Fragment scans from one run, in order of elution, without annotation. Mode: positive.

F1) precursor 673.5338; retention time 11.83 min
  Peak m/z norm. int.
=====================
   75.0260        100
  117.0729         30
  286.2198         20
  304.2303          9
  115.8499          9
  328.2665          8
   71.9643          4
   71.9688          4
   93.0365          4
  290.9856          4
   76.9546          4
  295.8598          3
  567.2160          3
  658.5289          2
  299.1313          2
  277.0425          2
  514.0649          2
   69.0892          2
   67.9866          2
  115.8577          2
   89.0415          2
   78.9581          2
   76.9508          2
  301.1162          2
   66.9101          1
  120.8508          1

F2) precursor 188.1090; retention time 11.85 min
  Peak m/z norm. int.
=====================
   69.0447        100
   75.0261         60
  145.0591         37
  188.1087         17
  147.9307         16
  106.9044         15
  105.9538          9
  169.0963          5
   76.0254          5
   95.0319          5
  125.0959          4
   89.0410          4
  171.0745          4
   77.0220          4
  123.9637          4
  172.0782          4
  159.1482          4
  135.0416          4
   84.0441          3
   87.9836          3

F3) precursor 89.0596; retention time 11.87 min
  Peak m/z norm. int.
=====================
   72.0442        100
   70.0651         89
   72.0807         34

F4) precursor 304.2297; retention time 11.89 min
  Peak m/z norm. int.
=====================
  286.2190        100
  304.2293         44
  290.9911         32
   75.0259         21
  277.0436         18
  295.8650         15
  299.1302         15
  287.2213         12
  290.9534         11
  268.2943         11
  242.2299          9
  255.9425          8
  294.1788          7
  264.0883          6
  248.1682          5
  259.9548          5
  299.1676          4
  300.8367          3
  237.1655          3
  292.0170          3
  251.9992          3
  240.7414          3
  226.8783          3
  260.2407          3
  230.2244          3
  283.8875          2
  211.1559          2
  298.3426          2

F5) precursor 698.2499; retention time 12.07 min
  Peak m/z norm. int.
=====================
  221.0840        100
  149.0446         50
  225.0426         49
  281.0505         29
  239.0941         28
  209.0124         16
   73.0468         13
  299.0619         12
  227.0227         11
  222.0829          6
  167.0555          4
  221.1042          4
  513.6796          4
  295.1041          4
  376.9086          3
  507.1053          3
  207.0322          3
   54.0833          3
  189.8194          3

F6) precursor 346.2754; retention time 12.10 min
  Peak m/z norm. int.
=====================
   75.0259        100
  286.2190         55
  304.2294         28
  117.0728         17
  290.9947         16
   76.9539         15
  290.9577         11
  299.1258          9
  300.8530          9
   71.9672          9
   93.0364          8
   69.0944          7
  242.2298          6
  264.0808          5
  115.8489          5
  299.1627          5
  115.8572          4
   66.9177          4
   89.0414          3
   78.9603          3
   67.9913          3
  259.9688          3
  289.3485          3
  277.0365          3
  268.3115          3
  287.2208          3
   81.0424          3
  305.9869          3
  320.2881          3
  311.2583          3

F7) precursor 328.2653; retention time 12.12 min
  Peak m/z norm. int.
=====================
   75.0260        100
  286.2191         13
  117.0727         11
   93.0365          9
  304.2285          5
   89.0416          5
   76.0255          4
  242.2310          2
   98.9840          2
  287.2238          2
  116.0521          1
  107.0522          1

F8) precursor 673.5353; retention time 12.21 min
  Peak m/z norm. int.
=====================
   75.0260        100
  117.0729         31
  286.2192         19
  328.2661          9
  304.2300          9
   93.0367          6
   89.0418          4
   76.0255          2

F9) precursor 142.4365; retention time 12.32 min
  Peak m/z norm. int.
=====================
   69.0445        100
   75.0259         33
   61.0072         29
   78.0115         23
   78.9553         22
   51.0408         20
   74.0469         19

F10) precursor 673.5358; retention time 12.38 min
  Peak m/z norm. int.
=====================
   75.0260        100
  117.0728         34
  286.2192         21
  328.2661          9
  304.2303          9
   93.0365          7
   89.0415          4
  107.0524          2

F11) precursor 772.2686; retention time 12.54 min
  Peak m/z norm. int.
=====================
  221.0839        100
  149.0445         78
  360.2369         70
  225.0426         41
  239.0940         26
  281.0513         20
  361.2393         18
   73.0465         14
  209.0113         13
  227.0220         13
  299.0614         11
  295.1019          9
  286.2195          8
  328.2657          7
  222.0846          5
  167.0553          5
   75.0258          4
  150.0448          4
  207.0326          3
  226.0415          3
  151.0246          2
  467.9608          2
  611.3749          2
   72.8753          2

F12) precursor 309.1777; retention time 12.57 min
  Peak m/z norm. int.
=====================
  166.0835        100
  217.1392         11
  285.3539         10
  287.7371         10
  209.1790          8
  244.9416          8
  215.1807          8
  140.8395          8
   79.9446          6
   53.0755          5

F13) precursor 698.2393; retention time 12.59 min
  Peak m/z norm. int.
=====================
  221.0842        100
  149.0448         56
  225.0427         55
  281.0511         31
  239.0950         21
  209.0116         16
   73.0468         15
  227.0215         15
  299.0625         14
  295.1028          8
  222.0856          7
  167.0553          6
  207.0314          3
  369.1225          2
  163.0600          2
  210.9917          2
  245.0578          2
  226.0464          2
  183.8685          1
   91.0571          1
  106.0331          1

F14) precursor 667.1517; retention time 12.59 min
  Peak m/z norm. int.
=====================
  341.0171        100
  359.0272         78
  149.0445         36
  347.2130         25
  334.9825         23
  221.0840         22
  285.0089         21
  365.7249         19
  355.0691         18
  329.0995         17
  225.0431         17
  324.9861         15
  346.1616         15
  342.0191         12
  360.0291         12
  360.1129          9
  366.8607          6
  281.0507          6
  268.9775          6
  342.9964          6
  360.1551          5
  388.1976          5
  150.8256          5
  495.4528          5
  317.8206          5
  541.2230          5
  379.6808          5
  395.7490          5
  654.0605          4
  380.9041          4
  565.7909          4
  621.9093          4
  307.0864          4
  455.2484          4
  340.0180          4
  646.6041          4

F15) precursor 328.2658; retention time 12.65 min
  Peak m/z norm. int.
=====================
   75.0260        100
  117.0727         16
  286.2204         15
   93.0364          6
  304.2309          4
   71.9705          4
   76.9565          4
   89.0415          4
   71.9665          4
  115.8523          3
   69.0938          3
   78.9611          2
  326.3881          2
   69.0976          2
  299.1384          2
   66.9188          2
  247.8179          2
   81.0496          2
   67.9931          2
   76.0255          2
   93.9140          2
  220.0987          2
  207.9595          2
   81.0449          2
   78.9651          2

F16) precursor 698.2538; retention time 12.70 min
  Peak m/z norm. int.
=====================
  221.0840        100
  149.0446         50
  225.0426         49
  281.0503         32
  239.0943         23
  209.0111         17
   73.0466         16
  299.0608         14
  227.0216         14
  222.0858          9
  295.1027          8
  167.0549          6
  210.9900          4
  207.0325          3
  226.0442          3
  369.1249          2
  282.0528          2
  163.0602          2
  621.9680          2
  294.0723          2
  506.9303          2
  400.1357          2
  615.3710          2
  325.7459          2
   89.9734          1
   91.0574          1
   63.0004          1

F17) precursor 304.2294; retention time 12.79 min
  Peak m/z norm. int.
=====================
  286.2189        100
  304.2300         41
   75.0260         27
  242.2303          9
  287.2228          4
  260.2413          3
  111.1163          3
   89.0416          3
  251.8919          3
  184.2070          3
  208.2073          2
  249.3060          2

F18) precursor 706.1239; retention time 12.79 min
  Peak m/z norm. int.
=====================
   75.0260        100
  117.0730         45
  519.6914         12
  419.1263         12
  469.3171         11
  328.2609         10
  353.2134         10
  171.0780          7
  115.8551          7
  152.1995          6
   76.0251          6

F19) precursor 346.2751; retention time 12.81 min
  Peak m/z norm. int.
=====================
   75.0260        100
  286.2190         58
  304.2296         29
  117.0728         17
   93.0365          9
  287.2220          6
   89.0416          5
  242.2291          4
  230.2110          4
  305.2316          3
   76.0255          3
  318.2467          2
  260.2423          2
  107.0525          2
   57.0701          1

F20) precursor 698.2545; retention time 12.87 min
  Peak m/z norm. int.
=====================
  221.0839        100
  225.0424         48
  149.0446         47
  281.0506         26
  239.0945         19
   73.0467         15
  227.0219         13
  209.0110         13
  299.0613         13
  295.1031          9
  167.0556          6
  222.0856          5
  207.0325          5
  210.9908          4
  225.0640          2
  282.0500          2
  229.0011          2
  163.0600          2
  226.0430          1
  150.0448          1
  556.4727          1
  296.1005          1
  539.9968          1
  660.7095          1
  228.0233          1
  262.0028          1
   91.0573          1
  468.8565          1

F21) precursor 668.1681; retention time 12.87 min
  Peak m/z norm. int.
=====================
   73.0467        100
  149.0448         46
  341.0163         39
  359.0273         30
  221.0840         26
  225.0429         22
  285.0088         19
  324.9837         15
  342.0186         13
   91.0572         10
  360.0279         10
  268.9766          8
  150.0445          8
  239.0956          8
  167.0554          4
  209.0113          4
  355.0713          4
  222.0847          4
  286.0092          4
  227.0218          3
  343.0135          3
  325.9881          3
  281.0506          3
   74.0461          3
  299.0608          2
  539.3408          2
  269.9155          2
  229.7881          2
  100.0211          2
  250.0542          2
   61.0389          2

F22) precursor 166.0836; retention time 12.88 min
  Peak m/z norm. int.
=====================
  166.0837        100
   73.0647         46
   59.0492         17
  100.1126          3

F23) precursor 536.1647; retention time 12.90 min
  Peak m/z norm. int.
=====================
  281.0509        100
  149.0445         38
  299.0626         32
  221.0848         14
  422.8427         10
  356.9769          8
  308.8786          8
  195.0862          8
  247.8686          7
  214.7707          7
  129.1502          6
  111.1016          6
   73.0465          6
   56.0761          5

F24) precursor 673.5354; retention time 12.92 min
  Peak m/z norm. int.
=====================
   75.0260        100
  117.0728         30
  286.2198         20
  115.8546         13
   76.9539         10
  328.2668          9
  290.9729          7
  662.4021          5
  586.7694          5
  630.4860          5
  646.1487          5
  547.4430          4
  615.3867          4
  600.8199          4
  523.3838          4
  573.2019          4
  646.2674          4
  304.2294          4
  500.8781          4
   78.9604          4
  560.1039          4
  615.4998          4
  115.8471          4
  535.2135          4
  612.3387          4
  638.3450          4
  646.5887          4
   69.0915          4
  642.8664          3
  646.0478          3
  587.1595          3
   71.9674          3
  479.7271          3
  500.8079          3

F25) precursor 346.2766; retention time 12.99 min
  Peak m/z norm. int.
=====================
   75.0260        100
  286.2189         64
  304.2296         31
  117.0730         18
  290.9706         12
  277.0361         12
  287.2230          8
   93.0365          8
  286.1923          4
   76.9529          4
   89.0417          4
   71.9631          3
  268.2746          3
  230.2111          3
  295.8638          3
  305.2334          3
  294.1728          3
  299.1486          3
  300.8427          2
  314.8112          2
  264.0501          2
  295.8260          2
  242.2303          2
  259.9264          2
   69.0873          2
   76.9578          2
  115.8536          2
  277.0677          2
  255.9302          2
  268.2440          2
  243.8020          2
   76.0255          2

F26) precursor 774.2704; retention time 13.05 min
  Peak m/z norm. int.
=====================
  221.0841        100
  149.0447         60
  225.0424         47
  222.0848         36
  239.0946         24
  281.0502         21
   73.0467         21
  226.0432         18
  223.0814         18
  299.0615         13
  282.0522         12
  362.2382         11
  150.0455         11
  360.2386         10
  209.0117         10
  227.0214          6
  227.0408          5
  295.1022          5
  151.0413          5
  240.0963          5
  167.0549          5
  361.2411          5
  210.9908          4
  285.0142          4
  300.0647          3
  241.0932          3
  763.0803          3
   75.0258          3
  301.0610          3
  268.9713          3
   59.9354          2
  167.8020          2
   63.9473          2
   69.0665          2

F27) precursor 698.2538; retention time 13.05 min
  Peak m/z norm. int.
=====================
  221.0843        100
  149.0448         55
  225.0427         51
  281.0508         31
  239.0946         20
  209.0115         16
  227.0220         14
   73.0468         14
  299.0611         13
  295.1034          9
  222.0851          7
  167.0558          5
  207.0324          4
  210.9914          2
  150.0446          2
  226.0447          2
  369.1221          2
  163.0606          1
  229.0025          1
  285.0093          1
   91.0575          1

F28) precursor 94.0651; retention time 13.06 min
  Peak m/z norm. int.
=====================
   94.0650        100
   92.3184         16
   90.6200          6
   89.7875          5
   77.2668          4
   56.8648          3

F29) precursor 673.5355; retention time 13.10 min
  Peak m/z norm. int.
=====================
   75.0260        100
  117.0728         32
  286.2191         20
  304.2296         10
  328.2656          9
   93.0365          7
   89.0416          3
   76.0254          2
  287.2236          2
  305.2334          1
  360.2385          1

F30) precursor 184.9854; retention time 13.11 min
  Peak m/z norm. int.
=====================
  167.0996        100
  143.0633         37
   75.0260         15
   69.0447         13
  169.0788          8
  168.1017          2
  103.9555          1
  123.8819          1

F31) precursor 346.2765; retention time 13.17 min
  Peak m/z norm. int.
=====================
   75.0260        100
  286.2194         61
  304.2298         26
  117.0729         15
   93.0366          9
  287.2221          6
  242.2301          5
  230.2120          5
   89.0417          4
   76.0256          3
  107.0524          2
  305.2340          1
  260.2400          1
  318.2465          1

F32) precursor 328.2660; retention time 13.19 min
  Peak m/z norm. int.
=====================
   75.0259        100
  286.2183         15
  117.0728         13
   93.0365          7
  304.2298          4
   89.0414          4
   76.9541          2
   71.9642          2
  242.2280          2
   76.0254          2
  194.0988          1
   78.9581          1
   76.9487          1
  113.9000          1
  125.8793          1
   98.0332          1
   87.9553          1

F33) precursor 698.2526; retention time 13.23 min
  Peak m/z norm. int.
=====================
  221.0841        100
  149.0448         55
  225.0425         54
  281.0507         30
  239.0945         27
  209.0111         17
   73.0468         16
  227.0223         16
  299.0606         15
  295.1028          9
  222.0848          9
  167.0553          7
  210.9915          3
  226.0430          2
  207.0324          2
  150.0452          2
  163.0597          2
  581.9107          2
  300.0646          1
  228.9996          1
   75.0261          1
  285.0092          1
  282.0504          1
  614.9601          1
  100.9352          1

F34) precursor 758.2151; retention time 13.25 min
  Peak m/z norm. int.
=====================
  281.0511        100
  149.0447         78
  221.0852         68
   73.0468         55
  299.0605         53
  341.0184         32
  359.0279         27
  225.0422         22
  167.0551         10
  285.0110          9
  282.0529          8
  700.6318          8
  239.0965          7
  344.9744          7
  108.9935          6
   74.0961          5
   61.0502          5
   63.9006          5
   60.0714          5

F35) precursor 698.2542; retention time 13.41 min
  Peak m/z norm. int.
=====================
  221.0843        100
  225.0429         56
  149.0448         53
  281.0504         26
  239.0937         19
  209.0113         17
  227.0216         17
   73.0466         15
  299.0610         14
  295.1034         10
  222.0858          5
  278.7777          3
  159.9952          3
  219.8080          3
  282.0512          2
   75.0261          2
   96.1239          2
  270.8978          2
   63.9140          2
   92.9862          2
  131.0382          2
  121.0835          2

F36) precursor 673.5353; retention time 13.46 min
  Peak m/z norm. int.
=====================
   75.0260        100
  117.0729         32
  286.2192         22
  328.2658          9
  304.2294          9
   93.0365          5
   89.0416          4
  107.0527          1
  510.5419          1

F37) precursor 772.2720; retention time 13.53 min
  Peak m/z norm. int.
=====================
  221.0841        100
  149.0447         73
  360.2378         61
  225.0423         47
  281.0508         27
  239.0947         20
  361.2387         14
  299.0608         13
   73.0467         13
  209.0118         12
  227.0222         12
  328.2661         10
  295.1025          9
  222.0853          8
  167.0550          6
  150.0450          4
   75.0258          3
  282.0506          3
  286.2182          3
  226.0433          2
  616.5353          2
  424.3632          2
  349.9550          2
  210.9907          2
  207.0340          2
  508.7842          2
  481.4090          2
  329.2661          2
  441.2608          2
  182.9712          1
  102.1121          1

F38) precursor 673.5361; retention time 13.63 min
  Peak m/z norm. int.
=====================
   75.0260        100
  117.0730         33
  286.2194         21
  328.2652         11
  304.2301          7
   93.0365          7
   89.0414          4
   76.0254          3
  107.0522          1
  618.2522          1

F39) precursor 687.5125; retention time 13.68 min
  Peak m/z norm. int.
=====================
   75.0259        100
  117.0728         30
  662.3559         12
  615.2972         11
  679.2513         10
  286.2194         10
  646.0867          9
  630.4150          9
  648.4492          9
  586.7888          9
  538.9523          9
  629.9382          8
  321.7593          8
  115.8537          7
  469.7158          7
   71.9647          6
  267.0656          6
  132.9917          5
  166.9501          5
   73.0468          5
   76.9539          5
   93.9255          4
  117.0860          4
   71.9683          4
   69.0896          4
   93.0004          3

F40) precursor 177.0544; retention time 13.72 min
  Peak m/z norm. int.
=====================
  149.0233        100
  160.0753         10
  120.0812         10

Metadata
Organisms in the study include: Aspergillaceae sp., Meruliaceae sp.
Acquired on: Q Exactive Plus
Study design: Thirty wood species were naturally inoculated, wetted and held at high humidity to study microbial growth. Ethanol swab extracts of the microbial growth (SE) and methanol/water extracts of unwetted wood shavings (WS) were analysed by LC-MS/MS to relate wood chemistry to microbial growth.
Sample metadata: extract: 50/50 methanol/water; material: unwetted wood shavings
Title: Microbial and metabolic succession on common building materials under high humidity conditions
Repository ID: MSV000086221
